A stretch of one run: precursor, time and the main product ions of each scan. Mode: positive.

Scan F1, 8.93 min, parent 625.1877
89.0381 6
113.0230 7
145.0196 6
163.0734 6
177.0538 100
178.0597 13
181.0873 18
182.0784 6
195.0636 7
255.1319 13
339.0955 6
353.0887 14
354.0876 10
357.1137 9
431.1495 6

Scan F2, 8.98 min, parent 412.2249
146.0918 100
246.0615 95

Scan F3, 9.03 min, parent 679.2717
97.0296 37
133.1018 12
137.0611 3
137.0972 4
167.0353 90
168.0388 9
177.0544 89
178.0582 12
191.1416 18
192.1443 4
209.1555 8
245.0809 8
273.0747 5
291.0864 100
292.0852 21
293.0755 3
309.0953 38
310.1038 7
311.1379 4
339.1154 5

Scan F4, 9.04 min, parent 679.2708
97.0292 38
133.1031 7
137.0950 3
167.0349 81
168.0367 7
177.0550 87
178.0543 15
191.1464 11
209.1531 9
245.0847 9
273.0735 5
291.0876 100
292.0909 15
309.0985 35
310.1012 7
339.1003 5

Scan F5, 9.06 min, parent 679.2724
97.0290 37
133.1022 7
137.0967 6
167.0351 78
168.0366 8
177.0547 81
178.0582 12
191.1470 13
209.1567 12
210.1554 3
245.0787 9
273.0821 4
291.0859 100
292.0885 20
293.0876 3
309.0959 46
310.0990 10
339.1016 4

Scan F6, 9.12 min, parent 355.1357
133.0663 9
135.0844 5
136.0515 11
151.0746 100
152.0791 13
161.0594 11
161.1149 7
175.0740 22
175.1168 7
177.0514 7
187.0733 15
188.0811 6
234.0987 8
261.0923 9
261.1266 5
262.0995 9
265.1195 21
266.1190 8
275.1063 6
291.0965 8
293.1196 7
294.1269 9
295.1180 6
305.1105 9
305.1690 8
306.1299 6
310.1201 10
325.1393 6

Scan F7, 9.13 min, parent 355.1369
105.0704 13
121.0691 8
129.0735 6
134.0728 7
136.0541 16
137.0602 15
151.0747 100
152.0770 7
161.0591 34
162.0678 6
175.0781 33
176.0806 15
177.0550 13
187.0759 12
235.1121 7
245.1114 11
246.1110 8
262.0987 7
265.1201 45
266.1234 13
274.0921 6
275.1048 8
277.1189 8
293.1180 16
294.1262 12
295.1022 10
306.1212 21
325.1451 10

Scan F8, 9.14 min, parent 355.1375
105.0686 11
133.0647 6
135.0463 7
136.0511 16
137.0593 7
137.0830 6
151.0758 100
152.0779 10
161.0608 26
162.0743 6
175.0756 36
176.0734 7
187.0746 16
192.1184 6
199.0744 10
234.1048 6
262.0966 13
265.1206 35
266.1254 14
277.1239 12
278.0890 11
279.1303 6
293.1180 16
294.1251 10
305.1156 8
306.1247 20
310.1227 7
325.1354 15

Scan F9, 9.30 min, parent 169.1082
67.0531 16
69.0691 6
77.0392 9
77.0725 5
79.0549 20
81.0701 100
82.0735 10
91.0581 15
93.0674 6
95.0864 19
105.0701 8
107.0885 7
123.1172 32

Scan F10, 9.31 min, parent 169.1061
67.0549 13
68.0556 5
72.0424 5
77.0390 13
79.0537 17
81.0707 100
82.0727 8
93.0733 7
95.0871 17
105.0698 6
115.0510 4
123.1189 21

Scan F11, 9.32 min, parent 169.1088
65.0343 7
67.0561 24
79.0537 14
81.0704 100
82.0719 5
91.0550 9
95.0882 9
123.1160 36
124.1195 7

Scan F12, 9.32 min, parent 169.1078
67.0560 16
79.0532 12
81.0698 100
91.0547 7
93.0697 6
95.0840 9
105.0720 5
123.1171 26
124.1217 7

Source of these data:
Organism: Eremophila arachnoides
Mass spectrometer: micrOTOF-Q II
Phylogenetic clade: h3
Material: leaf extract
Setting: eremean
Project: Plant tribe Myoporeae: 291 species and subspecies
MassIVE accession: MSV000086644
